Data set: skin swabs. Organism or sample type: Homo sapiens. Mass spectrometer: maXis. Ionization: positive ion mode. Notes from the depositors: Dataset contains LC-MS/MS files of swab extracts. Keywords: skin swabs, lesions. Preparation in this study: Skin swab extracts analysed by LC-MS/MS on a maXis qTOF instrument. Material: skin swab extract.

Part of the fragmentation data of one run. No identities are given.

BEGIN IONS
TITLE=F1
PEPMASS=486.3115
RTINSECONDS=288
442.207 42
342.179 61
320.168 84
316.083 53
311.261 60
296.684 43
265.166 46
251.091 63
238.077 47
209.149 72
200.090 100
195.084 62
177.162 57
165.084 46
151.120 54
139.086 47
131.070 51
130.059 67
129.090 43
103.045 43
101.058 95
87.043 57
END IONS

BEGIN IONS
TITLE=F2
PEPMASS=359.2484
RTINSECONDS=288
357.278 13
357.248 25
357.202 22
342.216 14
341.211 12
325.216 12
323.202 21
323.145 14
301.220 18
297.258 22
297.220 14
288.280 16
287.270 26
277.177 18
254.261 12
253.160 15
226.213 29
223.132 27
215.108 12
116.088 34
115.086 100
111.079 13
END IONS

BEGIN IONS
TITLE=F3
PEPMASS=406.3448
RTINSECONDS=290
404.339 25
404.248 20
404.219 28
390.280 24
389.341 22
371.235 21
347.259 22
345.275 35
323.222 23
313.199 23
295.234 27
257.261 38
257.082 26
256.263 100
227.225 27
227.141 22
179.147 31
179.105 31
173.131 21
171.170 32
121.104 30
110.080 32
END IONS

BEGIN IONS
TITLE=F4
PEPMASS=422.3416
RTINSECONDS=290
420.182 42
385.245 63
385.164 72
384.257 59
379.187 68
375.262 45
374.329 43
365.128 39
340.710 43
338.136 35
330.317 100
322.180 31
287.027 38
278.173 52
272.261 37
247.255 57
242.249 65
207.119 54
189.040 59
133.085 45
119.107 69
89.063 82
END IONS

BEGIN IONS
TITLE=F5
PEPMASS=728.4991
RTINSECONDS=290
726.342 21
687.094 22
578.754 27
568.172 25
563.152 22
512.225 21
418.361 18
394.154 23
393.194 27
391.199 25
387.210 18
380.271 26
380.144 19
361.727 22
300.161 23
294.243 61
273.251 18
243.156 19
206.061 22
193.048 100
89.058 19
87.049 21
END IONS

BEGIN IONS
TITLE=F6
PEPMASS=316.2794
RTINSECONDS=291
316.284 31
299.196 17
298.273 23
281.269 22
280.264 100
272.212 29
271.204 74
261.150 39
255.215 15
253.195 30
250.252 34
243.209 26
233.122 12
216.148 24
215.142 60
200.121 12
197.132 16
189.126 13
175.108 17
171.072 17
169.099 17
163.114 16
END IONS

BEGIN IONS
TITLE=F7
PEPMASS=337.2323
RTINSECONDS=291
335.220 64
319.226 32
319.202 31
318.216 71
317.219 27
301.219 47
291.236 100
290.232 22
283.175 33
275.170 24
273.220 34
272.233 20
254.866 21
245.224 45
201.162 32
189.123 34
163.116 20
162.135 24
131.088 22
124.080 24
109.068 27
95.049 20
END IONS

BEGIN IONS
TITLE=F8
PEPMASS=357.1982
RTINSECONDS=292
355.261 46
341.202 48
339.133 46
332.295 59
321.204 53
303.176 35
297.257 38
284.172 50
279.229 42
279.099 52
275.210 59
264.289 54
255.097 59
254.251 100
240.235 59
231.144 63
226.212 95
167.109 67
164.922 37
153.096 59
153.088 42
143.141 38
END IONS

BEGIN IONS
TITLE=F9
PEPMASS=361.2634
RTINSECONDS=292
227.220 17
226.216 100
212.236 3
END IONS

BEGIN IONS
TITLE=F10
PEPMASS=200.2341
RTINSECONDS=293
186.179 38
175.011 100
END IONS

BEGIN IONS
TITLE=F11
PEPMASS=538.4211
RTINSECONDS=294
521.428 7
420.209 7
390.353 13
389.344 14
388.341 100
351.238 7
344.324 9
333.163 13
300.290 20
297.203 7
295.227 7
258.204 7
256.269 20
228.120 10
212.238 11
201.161 7
193.054 11
187.139 7
184.048 8
177.114 9
134.090 7
133.086 20
END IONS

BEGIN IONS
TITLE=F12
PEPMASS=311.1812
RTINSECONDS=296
294.207 23
294.174 37
291.216 27
291.193 41
277.234 66
277.187 46
273.197 40
266.224 35
255.152 38
242.253 36
237.271 12
237.115 67
211.182 9
209.116 100
180.105 37
164.112 34
155.102 18
153.059 23
137.103 25
99.086 39
END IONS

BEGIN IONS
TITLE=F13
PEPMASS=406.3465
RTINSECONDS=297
406.351 100
387.203 1
384.254 1
345.240 1
329.122 1
281.030 1
273.138 1
257.249 1
256.257 2
254.217 1
217.118 1
213.240 4
212.238 42
171.141 1
141.077 1
133.095 1
129.093 1
109.078 2
END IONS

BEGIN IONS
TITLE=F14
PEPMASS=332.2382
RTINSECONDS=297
315.223 4
315.196 7
312.254 4
297.187 6
287.211 6
277.212 4
269.193 4
253.006 3
241.192 4
239.177 3
221.088 3
209.095 4
206.139 16
202.181 4
189.132 5
188.128 100
186.109 4
185.152 5
174.991 4
157.090 5
149.096 4
102.052 5
END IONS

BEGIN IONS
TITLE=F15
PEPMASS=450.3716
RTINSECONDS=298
450.378 100
448.260 1
433.323 2
376.215 1
375.202 2
340.932 1
282.205 2
279.193 2
277.112 2
268.222 2
257.259 2
257.109 2
243.147 1
233.062 2
213.240 4
212.238 21
173.997 1
171.101 2
129.057 1
125.075 2
113.057 1
89.057 2
END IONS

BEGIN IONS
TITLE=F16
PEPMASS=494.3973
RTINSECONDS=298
494.404 100
492.660 2
478.348 3
473.957 2
457.315 3
432.371 3
367.799 4
286.142 2
263.164 2
260.196 3
236.965 3
230.249 3
215.090 2
213.239 9
212.237 35
186.113 2
179.103 2
171.140 3
149.021 2
129.055 3
125.102 3
93.068 4
END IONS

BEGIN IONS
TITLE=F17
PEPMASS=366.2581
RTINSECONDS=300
366.261 100
349.257 24
348.255 82
348.200 9
317.097 11
303.159 12
287.205 10
268.127 10
238.146 9
229.198 11
225.126 8
224.126 8
212.237 10
210.106 11
195.114 8
188.105 11
187.146 8
170.085 9
167.104 9
147.114 11
123.115 10
102.053 10
END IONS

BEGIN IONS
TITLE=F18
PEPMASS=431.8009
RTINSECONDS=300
430.260 46
415.266 33
395.289 49
392.286 28
385.305 31
363.280 35
319.175 28
298.283 45
272.261 31
251.158 28
230.253 31
230.154 27
228.117 100
209.134 40
209.064 35
193.089 31
177.164 28
147.113 40
133.088 46
121.105 30
114.098 36
89.063 48
END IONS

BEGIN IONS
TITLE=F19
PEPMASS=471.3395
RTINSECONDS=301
455.318 34
453.333 100
436.328 38
435.333 52
410.096 35
408.333 38
407.342 46
320.176 33
245.152 42
241.199 50
233.189 34
229.170 32
228.122 75
223.128 57
199.143 70
173.132 48
149.027 59
133.086 32
126.100 72
125.096 32
93.073 37
87.042 37
END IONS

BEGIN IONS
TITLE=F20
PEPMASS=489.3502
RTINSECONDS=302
487.298 100
486.279 35
473.133 54
471.313 79
453.332 81
436.326 42
423.196 38
408.310 69
407.339 57
360.262 31
299.021 31
261.186 40
247.171 69
229.176 38
213.163 34
203.112 32
187.148 69
187.128 31
175.156 55
133.103 36
111.083 32
93.068 37
END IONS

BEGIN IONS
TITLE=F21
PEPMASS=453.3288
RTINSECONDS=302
435.323 28
409.345 47
408.340 39
407.330 100
267.215 31
248.172 22
247.172 22
243.209 23
235.167 47
227.179 26
219.178 31
216.185 24
211.143 23
205.154 23
201.163 73
189.947 21
189.162 24
187.148 53
163.145 27
159.115 33
133.101 21
133.083 22
END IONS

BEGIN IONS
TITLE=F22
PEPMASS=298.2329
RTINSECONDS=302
298.236 100
281.227 1
280.229 10
262.213 9
227.178 8
209.095 5
185.126 3
168.167 3
162.141 5
159.116 7
121.100 6
112.074 8
109.101 8
97.083 7
END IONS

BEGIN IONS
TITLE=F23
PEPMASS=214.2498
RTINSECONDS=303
214.253 100
197.158 9
196.128 8
170.116 10
145.044 14
END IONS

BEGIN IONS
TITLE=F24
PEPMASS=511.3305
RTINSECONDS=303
511.337 100
509.792 19
509.269 24
492.352 20
483.147 16
476.372 22
473.234 17
460.316 25
455.349 14
413.318 17
384.070 26
353.896 19
349.864 18
318.164 24
274.235 19
269.138 15
261.151 20
229.077 15
228.123 50
215.146 19
206.061 24
159.133 17
END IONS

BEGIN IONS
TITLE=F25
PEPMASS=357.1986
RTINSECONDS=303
355.373 43
355.258 48
355.206 81
341.211 17
339.242 50
326.065 100
318.000 61
317.021 34
314.206 46
313.059 75
309.028 48
299.217 50
297.243 59
279.229 48
274.236 57
274.211 37
251.178 70
236.175 50
225.129 59
225.042 33
204.985 41
125.098 36
END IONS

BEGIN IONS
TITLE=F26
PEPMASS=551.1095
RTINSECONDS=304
548.370 5
534.123 11
533.109 16
386.096 12
385.091 63
345.208 9
341.076 7
334.747 5
292.229 6
278.140 9
233.140 5
229.059 6
206.055 8
194.054 15
193.051 100
183.084 5
166.086 5
149.023 47
143.106 7
133.085 10
129.090 6
117.093 6
END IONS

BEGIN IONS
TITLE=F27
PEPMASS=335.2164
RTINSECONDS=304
335.219 83
333.184 9
326.011 11
318.220 21
317.212 100
315.230 8
313.051 8
299.202 28
272.208 12
271.205 45
253.191 10
247.171 13
221.965 11
212.148 9
203.149 9
202.171 20
201.164 35
198.146 9
170.102 12
121.101 10
107.084 9
89.060 9
END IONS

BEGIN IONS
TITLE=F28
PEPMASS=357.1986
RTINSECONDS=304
357.202 100
355.283 4
345.025 4
332.116 6
318.056 6
317.215 4
315.169 4
306.222 5
297.204 5
277.161 5
243.037 4
221.033 8
213.144 4
201.137 5
197.185 5
195.171 6
193.054 7
189.165 6
150.023 4
149.025 10
146.104 4
137.094 4
END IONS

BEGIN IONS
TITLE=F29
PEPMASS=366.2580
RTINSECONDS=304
366.263 100
351.244 13
351.190 10
349.257 35
348.253 75
346.239 9
324.983 11
317.216 12
287.213 12
269.897 11
264.132 9
246.194 9
221.150 10
210.883 10
210.110 21
208.171 11
198.114 15
189.167 12
170.083 17
165.070 11
145.103 9
122.067 14
END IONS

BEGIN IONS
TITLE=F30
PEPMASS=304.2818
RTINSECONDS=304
304.285 100
302.321 22
302.213 29
285.240 14
269.191 17
268.223 18
259.210 31
257.262 22
257.225 19
241.164 26
239.182 17
217.157 24
202.165 11
195.175 17
171.085 10
165.131 29
137.081 11
110.107 24
END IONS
